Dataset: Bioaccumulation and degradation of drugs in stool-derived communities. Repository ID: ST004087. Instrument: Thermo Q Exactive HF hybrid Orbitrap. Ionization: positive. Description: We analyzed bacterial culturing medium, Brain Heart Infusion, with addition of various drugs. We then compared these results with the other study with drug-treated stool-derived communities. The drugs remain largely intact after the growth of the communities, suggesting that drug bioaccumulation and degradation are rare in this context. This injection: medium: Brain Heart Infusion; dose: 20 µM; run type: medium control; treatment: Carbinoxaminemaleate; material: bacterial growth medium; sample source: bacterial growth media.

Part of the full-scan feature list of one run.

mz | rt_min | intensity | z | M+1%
149.1173 | 0.42 | 3.3e6 | - | -
151.0754 | 0.42 | 2.1e6 | - | -
473.2649 | 0.42 | 1.5e6 | - | -
73.0653 | 0.42 | 1.5e6 | - | -
146.0600 | 0.42 | 1.3e6 | - | -
91.0546 | 0.42 | 1.1e6 | - | -
209.1648 | 0.42 | 1.0e6 | - | -
135.0805 | 0.42 | 9.7e5 | - | -
164.1070 | 0.42 | 9.4e5 | - | -
236.1282 | 0.42 | 7.5e5 | - | -
107.0858 | 0.42 | 6.2e5 | - | -
240.1230 | 0.42 | 5.9e5 | - | -
228.0074 | 0.42 | 5.7e5 | - | -
186.1489 | 0.42 | 5.6e5 | - | -
246.1700 | 0.42 | 4.5e5 | - | -
168.0655 | 0.42 | 4.3e5 | - | -
162.0913 | 0.42 | 4.0e5 | - | -
200.1646 | 0.42 | 3.6e5 | - | -
193.1700 | 0.42 | 4.6e6 | - | -
181.1335 | 0.42 | 4.0e6 | - | -
227.1754 | 0.42 | 3.9e6 | - | -
207.1856 | 0.42 | 3.2e6 | - | -
138.0914 | 0.42 | 2.8e6 | - | -
135.1016 | 0.42 | 2.7e6 | - | -
181.9883 | 0.42 | 2.5e6 | - | -
138.0550 | 0.42 | 2.2e6 | - | -
179.1543 | 0.42 | 2.1e6 | - | -
368.1268 | 0.42 | 2.0e6 | - | -
422.3475 | 0.42 | 1.9e6 | 1 | 22
170.1175 | 0.42 | 1.8e6 | - | -
184.1332 | 0.42 | 1.8e6 | - | -
291.1259 | 0.42 | 1.5e6 | - | -
356.2543 | 0.42 | 1.4e6 | - | -
140.0707 | 0.42 | 1.4e6 | - | -
218.1175 | 0.42 | 1.4e6 | - | -
242.2841 | 0.42 | 1.3e6 | - | -
196.1332 | 0.42 | 1.3e6 | - | -
253.1546 | 0.42 | 1.3e6 | - | -
102.0916 | 0.42 | 1.3e6 | - | -
195.1493 | 0.42 | 1.2e6 | - | -
